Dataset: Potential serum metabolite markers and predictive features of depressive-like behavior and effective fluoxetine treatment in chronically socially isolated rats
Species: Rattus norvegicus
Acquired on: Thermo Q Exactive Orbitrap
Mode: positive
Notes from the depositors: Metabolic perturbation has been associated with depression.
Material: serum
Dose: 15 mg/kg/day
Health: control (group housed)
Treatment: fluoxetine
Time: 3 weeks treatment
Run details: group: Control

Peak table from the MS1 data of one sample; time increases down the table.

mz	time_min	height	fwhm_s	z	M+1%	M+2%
242.075	2.59	7.7e4	34	-	-	-
245.112	2.59	7.6e4	14	-	-	-
126.066	2.59	7.2e4	14	-	-	-
267.171	2.59	4.2e4	30	-	-	-
241.081	2.59	3.7e4	23	-	-	-
304.157	2.59	3.4e4	20	-	-	-
251.121	2.65	1.6e6	14	1	13	4
170.080	2.65	5.2e5	14	-	-	-
206.102	2.65	2.1e5	17	-	-	-
258.079	2.65	1.8e5	17	-	-	-
340.157	2.65	1.4e5	17	-	-	-
626.461	2.65	9.8e4	14	-	-	-
267.097	2.65	9.0e4	14	-	-	-
183.076	2.65	8.2e4	14	-	-	-
627.533	2.65	6.9e4	30	1	43	-
188.091	2.65	6.1e4	20	-	-	-
250.128	2.65	5.4e4	17	-	-	-
120.081	2.65	5.3e4	37	-	-	-
212.149	2.65	4.8e4	23	-	-	-
100.039	2.65	4.5e4	34	-	-	-
133.076	2.65	4.5e4	10	-	-	-
217.097	2.65	4.4e4	34	-	-	-
205.060	2.65	4.1e4	13	-	-	-
85.039	2.65	4.0e4	13	-	-	-
204.123	2.65	3.8e4	14	-	-	-
237.105	2.65	3.2e4	14	-	-	-
243.078	2.65	2.3e4	17	-	-	-
61.048	2.65	2.1e4	24	-	-	-
877.558	2.65	1.8e4	27	-	-	-
88.039	2.71	5.2e5	59	-	-	-
132.047	2.71	3.9e5	13	-	-	-
108.048	2.71	3.2e5	13	-	-	-
90.037	2.71	2.8e5	13	-	-	-
373.133	2.71	2.5e5	13	-	-	-
172.040	2.71	2.1e5	13	-	-	-
87.063	2.71	2.1e5	13	-	-	-
210.148	2.71	9.5e4	17	-	-	-
375.130	2.71	7.6e4	13	-	-	-
601.264	2.71	5.3e4	17	-	-	-
344.180	2.71	3.4e4	13	-	-	-
103.955	2.71	3.1e4	30	-	-	-
97.039	2.71	2.9e4	27	-	-	-
83.071	2.71	2.6e4	23	-	-	-
147.076	2.76	8.2e5	13	-	-	-
402.130	2.76	8.1e5	13	-	-	-
127.039	2.76	6.5e5	13	-	-	-
255.133	2.76	5.1e5	13	-	-	-
251.084	2.76	4.3e5	10	-	-	-
144.065	2.76	4.3e5	20	-	-	-
245.095	2.76	4.1e5	13	-	-	-
129.066	2.76	3.7e5	13	-	-	-
598.429	2.76	2.9e5	17	1	37	-
404.127	2.76	2.8e5	13	-	-	-
147.055	2.76	2.6e5	13	-	-	-
124.075	2.76	1.6e5	13	-	-	-
173.085	2.76	1.3e5	13	-	-	-
228.195	2.76	1.2e5	34	-	-	-
338.341	2.76	4.6e4	30	-	-	-
227.102	2.76	4.4e4	10	-	-	-
143.081	2.76	3.3e4	27	-	-	-
124.100	2.76	2.9e4	34	-	-	-
222.113	2.76	2.8e4	34	-	-	-
246.133	2.76	2.8e4	30	-	-	-
152.107	2.76	2.1e4	30	-	-	-
144.982	2.82	1.1e6	59	-	-	-
414.130	2.82	5.2e5	16	-	-	-
342.336	2.82	3.6e5	40	1	27	-
208.096	2.82	3.0e5	13	-	-	-
366.335	2.82	2.1e5	27	1	22	-
176.091	2.82	2.1e5	13	-	-	-
370.367	2.82	1.6e5	89	-	-	-
204.086	2.82	1.6e5	13	-	-	-
390.335	2.82	1.5e5	37	-	-	-
301.175	2.82	1.4e5	13	-	-	-
170.117	2.82	1.3e5	20	-	-	-
368.351	2.82	9.0e4	13	-	-	-
150.054	2.82	8.9e4	30	-	-	-
154.086	2.82	8.6e4	13	-	-	-
174.076	2.82	8.0e4	20	-	-	-
384.346	2.82	5.5e4	37	-	-	-
220.118	2.82	4.4e4	13	-	-	-
515.313	2.82	4.0e4	10	-	-	-
171.138	2.82	3.8e4	43	-	-	-
166.049	2.87	8.4e5	32	-	-	-
195.112	2.87	7.0e5	13	-	-	-
148.075	2.87	6.6e5	13	-	-	-
148.039	2.87	2.0e5	16	-	-	-
213.123	2.87	1.8e5	16	-	-	-
207.076	2.87	1.6e5	13	-	-	-
217.118	2.92	1.4e6	13	-	-	-
130.050	2.92	8.6e5	16	-	-	-
84.044	2.92	1.7e5	56	-	-	-
175.107	2.92	1.0e5	10	-	-	-
454.209	2.98	1.3e6	13	1	27	31
749.203	2.98	8.6e5	13	-	-	-
116.053	2.98	7.7e5	16	-	-	-
145.032	2.98	5.4e5	13	-	-	-
751.201	2.98	5.2e5	13	-	-	-
163.058	2.98	5.1e5	26	-	-	-
120.065	2.98	3.7e5	23	-	-	-
317.061	3.03	1.2e6	23	-	-	-
162.055	3.03	1.1e6	26	-	-	-
357.156	3.03	6.1e5	13	-	-	-
238.065	3.03	4.1e5	26	-	-	-
137.014	3.03	2.6e5	10	-	-	-
163.055	3.03	1.9e5	10	-	-	-
238.137	3.09	5.0e5	29	-	-	-
144.093	3.09	4.5e5	23	-	-	-
149.015	3.09	3.5e5	16	-	-	-
191.062	3.09	1.8e5	26	-	-	-
475.190	3.14	1.5e6	16	1	18	38
141.010	3.14	1.3e6	19	-	-	-
115.053	3.14	1.2e6	23	-	-	-
140.026	3.14	1.2e6	19	-	-	-
153.069	3.14	1.2e6	19	-	-	-
168.080	3.14	7.9e5	19	-	-	-
154.077	3.14	7.0e5	16	-	-	-
83.063	3.14	6.5e5	76	-	-	-
143.085	3.14	6.2e5	19	-	-	-
138.994	3.14	5.2e5	19	-	-	-
248.083	3.14	4.4e5	16	-	-	-
130.077	3.14	4.3e5	23	-	-	-
172.088	3.14	3.7e5	19	-	-	-
478.191	3.14	3.5e5	13	-	-	-
185.120	3.14	3.1e5	19	-	-	-
127.053	3.14	2.8e5	23	-	-	-
167.039	3.14	2.8e5	19	-	-	-
182.036	3.14	2.6e5	19	-	-	-
89.037	3.14	2.5e5	16	-	-	-
179.043	3.14	2.4e5	29	-	-	-
103.053	3.14	2.2e5	16	-	-	-
130.065	3.14	2.1e5	23	-	-	-
144.089	3.14	2.0e5	23	-	-	-
154.042	3.14	2.0e5	19	-	-	-
91.053	3.14	2.0e5	26	-	-	-
65.038	3.14	1.6e5	19	-	-	-
239.089	3.19	1.5e6	16	-	-	-
129.070	3.19	1.4e6	19	-	-	-
240.079	3.19	1.4e6	29	-	-	-
115.054	3.19	1.1e6	26	-	-	-
116.061	3.19	1.1e6	16	-	-	-
177.046	3.19	5.3e5	19	-	-	-
118.065	3.19	5.2e5	19	-	-	-
125.010	3.19	5.0e5	19	-	-	-
240.136	3.19	4.5e5	16	-	-	-
143.007	3.19	4.2e5	19	-	-	-
137.014	3.19	3.6e5	13	-	-	-
237.091	3.19	3.4e5	16	-	-	-
114.010	3.19	3.1e5	19	-	-	-
142.023	3.19	3.1e5	19	-	-	-
101.037	3.19	3.0e5	22	-	-	-
60.274	3.19	3.0e5	16	-	-	-
250.079	3.19	2.5e5	23	-	-	-
240.053	3.19	2.5e5	19	-	-	-
144.056	3.19	2.3e5	23	-	-	-
84.081	3.19	2.3e5	124	-	-	-
240.069	3.19	2.3e5	19	-	-	-
141.069	3.19	2.2e5	26	-	-	-
67.053	3.19	2.1e5	23	-	-	-
125.008	3.19	1.6e5	26	-	-	-
127.008	3.19	1.5e5	26	-	-	-
157.088	3.19	1.5e5	16	-	-	-
719.194	3.25	4.2e5	19	-	-	-
83.056	3.25	1.9e5	36	-	-	-
153.065	3.25	1.7e5	13	-	-	-
264.053	3.30	1.5e6	16	-	-	-
84.057	3.30	7.9e5	52	-	-	-
83.063	3.30	6.1e5	19	-	-	-
137.046	3.35	7.9e5	13	-	-	-
148.075	3.41	3.0e5	13	-	-	-
170.117	3.41	2.6e5	29	-	-	-
152.070	3.41	1.8e5	13	-	-	-
208.096	3.41	1.3e5	26	-	-	-
217.117	3.41	8.7e4	19	-	-	-
640.440	3.46	6.1e5	16	1	35	-
267.133	3.46	1.4e5	16	-	-	-
280.048	3.46	1.2e5	23	-	-	-
227.102	3.51	3.7e5	36	-	-	-
350.268	3.51	1.8e5	13	-	-	-
250.458	3.51	1.7e5	16	-	-	-
194.117	3.51	1.2e5	26	-	-	-
228.195	3.51	9.8e4	19	-	-	-
777.519	3.51	8.8e4	19	-	-	-
773.525	3.51	7.6e4	19	-	-	-
170.081	3.51	7.6e4	23	-	-	-
429.371	3.51	6.7e4	16	-	-	-
174.076	3.51	4.2e4	23	-	-	-
189.046	3.57	1.6e6	13	-	-	-
284.330	3.57	1.5e6	10	-	-	-
104.107	3.57	1.2e6	13	1	7	-
103.063	3.57	1.1e6	16	-	-	-
208.070	3.57	7.2e5	10	-	-	-
219.174	3.57	6.4e5	26	1	21	-
151.031	3.57	6.3e5	13	-	-	-
141.010	3.57	5.9e5	13	-	-	-
74.096	3.57	5.4e5	42	-	-	-
342.335	3.57	5.3e5	19	-	-	-
102.070	3.57	5.2e5	16	-	-	-
153.069	3.57	4.5e5	13	-	-	-
140.026	3.57	4.5e5	13	-	-	-
